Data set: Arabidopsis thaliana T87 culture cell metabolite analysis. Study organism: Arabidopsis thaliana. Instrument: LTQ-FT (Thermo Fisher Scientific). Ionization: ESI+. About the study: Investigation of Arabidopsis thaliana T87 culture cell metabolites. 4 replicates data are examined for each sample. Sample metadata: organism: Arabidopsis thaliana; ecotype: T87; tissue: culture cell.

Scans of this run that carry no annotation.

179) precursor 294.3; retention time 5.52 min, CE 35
MZ	Abundance (%)
172.9	2
249.0	100
250.0	10

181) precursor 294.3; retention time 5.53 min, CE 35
MZ	Abundance (%)
173.0	2
249.0	100
250.2	9

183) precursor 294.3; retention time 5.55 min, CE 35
MZ	Abundance (%)
173.1	2
249.1	100
250.1	10

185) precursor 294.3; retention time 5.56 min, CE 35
MZ	Abundance (%)
173.0	3
249.0	100
250.1	9

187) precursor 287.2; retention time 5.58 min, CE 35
MZ	Abundance (%)
123.3	7
131.4	13
169.0	9
199.0	20
202.2	9
217.2	21
223.1	6
230.7	31
239.9	100
241.0	80
243.2	16
245.6	33
246.2	22
247.1	7
250.0	15
251.6	10
256.9	8
258.9	25
263.3	43
266.3	84
267.2	79
268.1	32
269.0	91
270.0	10
278.0	18

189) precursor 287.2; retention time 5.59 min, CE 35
MZ	Abundance (%)
122.9	28
123.9	9
154.2	17
157.1	23
168.7	9
201.1	12
203.9	9
214.1	20
223.3	37
226.4	26
229.1	49
240.1	46
241.1	100
242.1	55
242.8	44
244.5	58
245.5	66
246.2	52
258.7	48
259.6	12
268.1	56
269.3	79
275.6	25

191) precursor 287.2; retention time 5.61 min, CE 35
MZ	Abundance (%)
122.7	25
199.0	100
202.1	19
240.2	46
240.9	32
242.3	12
246.0	33
259.3	25

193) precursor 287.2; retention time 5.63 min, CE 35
MZ	Abundance (%)
199.2	48
201.1	92
245.6	34
268.0	100
269.0	59
270.2	33

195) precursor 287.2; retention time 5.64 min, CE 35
MZ	Abundance (%)
123.0	31
125.0	42
202.0	12
214.2	29
219.1	16
241.2	100
243.4	12
268.9	25

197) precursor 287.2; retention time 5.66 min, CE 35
MZ	Abundance (%)
124.9	18
187.1	10
212.6	41
224.2	100
240.8	60
269.3	49

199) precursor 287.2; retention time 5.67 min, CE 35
MZ	Abundance (%)
97.1	14
114.9	16
123.7	16
125.0	100
173.2	29
199.0	67
203.4	48
212.9	17
229.4	86
240.9	32

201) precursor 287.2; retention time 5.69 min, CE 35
MZ	Abundance (%)
109.1	8
123.1	5
199.1	7
201.1	12
203.3	9
212.9	100
241.1	8

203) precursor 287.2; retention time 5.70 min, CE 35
MZ	Abundance (%)
122.8	61
125.3	21
170.9	18
199.0	12
202.9	25
213.0	97
240.9	100

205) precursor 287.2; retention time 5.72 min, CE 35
MZ	Abundance (%)
117.0	18
124.9	34
199.1	26
212.9	100
214.9	16
222.3	56
225.0	17
241.3	11
286.9	9

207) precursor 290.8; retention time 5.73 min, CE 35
MZ	Abundance (%)
123.0	3
206.8	100
207.9	3

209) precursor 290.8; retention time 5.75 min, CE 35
MZ	Abundance (%)
122.8	3
206.8	100
207.9	2

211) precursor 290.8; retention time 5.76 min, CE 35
MZ	Abundance (%)
123.0	3
206.8	100
207.9	2

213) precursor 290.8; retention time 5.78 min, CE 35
MZ	Abundance (%)
123.0	3
206.8	100
207.9	2

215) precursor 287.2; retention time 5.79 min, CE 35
MZ	Abundance (%)
106.9	6
114.9	19
116.8	75
118.8	7
123.0	10
124.9	56
176.9	4
189.1	12
199.7	13
200.9	29
201.8	11
202.9	17
206.9	11
210.9	9
213.0	100
214.9	26
219.1	20
224.8	17
226.9	25
268.9	61

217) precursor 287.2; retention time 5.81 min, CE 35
MZ	Abundance (%)
107.2	6
115.2	9
116.8	69
119.0	20
122.9	10
176.9	4
202.2	2
202.9	29
212.8	100
219.0	18
224.2	8
241.2	28
242.9	29
267.9	39
268.9	22
269.8	20

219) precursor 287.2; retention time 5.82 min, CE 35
MZ	Abundance (%)
115.0	7
116.9	33
118.9	4
123.0	4
125.0	15
189.0	6
200.8	21
202.9	19
206.9	12
209.9	6
212.9	25
219.1	14
225.0	23
229.2	9
241.0	19
242.7	9
249.8	2
268.9	100
269.7	3

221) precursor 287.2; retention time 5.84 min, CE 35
MZ	Abundance (%)
106.8	26
115.0	20
116.9	12
122.8	9
125.1	14
177.1	14
188.9	7
201.0	21
202.8	9
207.0	21
212.8	26
219.1	33
220.2	16
224.9	23
226.9	4
228.8	3
240.0	14
241.0	25
242.8	3
248.0	4
252.1	2
268.8	100
269.5	9

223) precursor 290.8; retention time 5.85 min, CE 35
MZ	Abundance (%)
122.9	3
206.8	100

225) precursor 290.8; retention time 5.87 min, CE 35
MZ	Abundance (%)
123.0	3
206.9	100

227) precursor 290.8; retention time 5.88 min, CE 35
MZ	Abundance (%)
122.9	3
206.8	100
207.9	2

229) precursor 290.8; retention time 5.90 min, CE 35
MZ	Abundance (%)
122.9	3
206.8	100
207.9	2

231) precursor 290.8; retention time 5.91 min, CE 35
MZ	Abundance (%)
122.9	3
206.9	100
208.0	3

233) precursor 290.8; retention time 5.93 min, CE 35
MZ	Abundance (%)
122.9	3
206.8	100
207.9	2

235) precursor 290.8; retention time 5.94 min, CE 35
MZ	Abundance (%)
122.9	3
206.8	100

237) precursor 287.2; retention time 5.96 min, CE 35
MZ	Abundance (%)
106.9	9
115.1	3
117.0	6
125.0	8
181.9	3
189.0	14
192.3	2
198.2	9
199.1	3
200.7	3
202.9	8
207.0	4
209.9	4
212.8	6
215.1	11
217.5	4
219.1	17
220.1	3
224.2	6
241.2	21
242.1	4
247.9	83
249.1	8
250.0	37
251.2	36
252.0	9
257.1	4
269.0	100
270.0	6

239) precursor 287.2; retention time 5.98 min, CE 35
MZ	Abundance (%)
107.0	12
115.1	4
117.0	5
156.2	3
159.3	4
197.2	2
199.1	3
200.0	2
204.0	4
207.1	9
211.1	16
212.1	2
213.0	13
218.9	18
241.1	14
242.6	5
247.9	93
249.0	4
250.0	100
251.0	35
252.1	6
266.2	4
269.1	73
270.1	4

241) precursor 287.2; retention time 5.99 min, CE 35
MZ	Abundance (%)
106.9	11
188.9	3
196.3	2
198.2	31
199.3	5
200.8	7
202.9	5
207.0	7
210.1	6
212.7	3
215.1	3
216.9	8
219.1	10
247.9	100
249.1	16
250.0	95
251.1	16
251.9	13
257.2	6
267.5	3
268.9	97

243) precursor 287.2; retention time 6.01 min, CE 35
MZ	Abundance (%)
90.0	3
106.2	4
106.9	2
151.9	3
163.2	6
175.2	2
177.2	3
187.1	4
189.0	6
194.9	2
198.3	21
206.9	6
219.1	8
224.7	2
227.0	6
229.2	6
248.0	82
249.3	11
250.0	73
251.2	16
252.0	8
253.0	4
256.4	2
269.0	100
269.8	5
277.8	3

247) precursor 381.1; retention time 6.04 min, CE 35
MZ	Abundance (%)
196.0	4
208.9	7
223.0	53
224.1	6
225.0	10
234.0	9
247.1	2
248.0	100
249.0	2
261.7	5
292.2	6
296.7	17
297.7	3
319.0	4
334.1	3
336.1	3
363.2	13

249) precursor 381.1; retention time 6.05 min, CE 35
MZ	Abundance (%)
171.1	2
196.0	4
197.0	4
197.9	3
209.0	10
213.1	2
223.0	38
225.0	10
232.0	4
234.0	14
235.0	15
247.0	7
248.0	100
251.1	7
259.1	4
260.0	4
261.2	8
262.1	3
270.1	2
290.9	12
291.9	17
293.1	2
296.8	12
297.6	3
306.9	3
311.4	2
319.9	4
320.7	4
321.8	3
336.1	4
337.3	4
340.1	3
346.2	14
363.1	16
364.1	3

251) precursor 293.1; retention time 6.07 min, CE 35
MZ	Abundance (%)
113.0	4
130.1	3
147.0	100
248.6	2
249.2	21

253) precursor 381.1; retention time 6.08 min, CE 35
MZ	Abundance (%)
133.4	5
147.2	8
148.0	2
196.0	2
202.1	2
223.1	6
233.7	8
234.4	7
235.3	8
246.0	7
248.0	36
249.2	3
260.0	7
261.0	6
262.2	7
268.0	3
290.1	100
291.2	15
292.0	11
317.1	5
320.7	3
346.2	2
362.4	3
363.2	17
364.1	14

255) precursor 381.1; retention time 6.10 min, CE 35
MZ	Abundance (%)
223.0	6
234.0	6
235.2	5
248.2	6
259.2	4
290.1	100
291.0	11
308.1	3
344.3	2
346.0	3
362.9	3
364.0	13

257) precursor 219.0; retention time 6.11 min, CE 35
MZ	Abundance (%)
73.8	20
89.2	13
94.9	6
112.1	5
129.2	13
132.1	13
137.1	16
144.2	6
149.1	5
158.1	8
162.9	22
172.8	24
174.3	6
189.4	7
190.3	28
197.1	13
200.6	7
201.3	100
203.2	21
204.9	11

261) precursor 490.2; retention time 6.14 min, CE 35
MZ	Abundance (%)
147.2	5
148.1	100
342.9	2
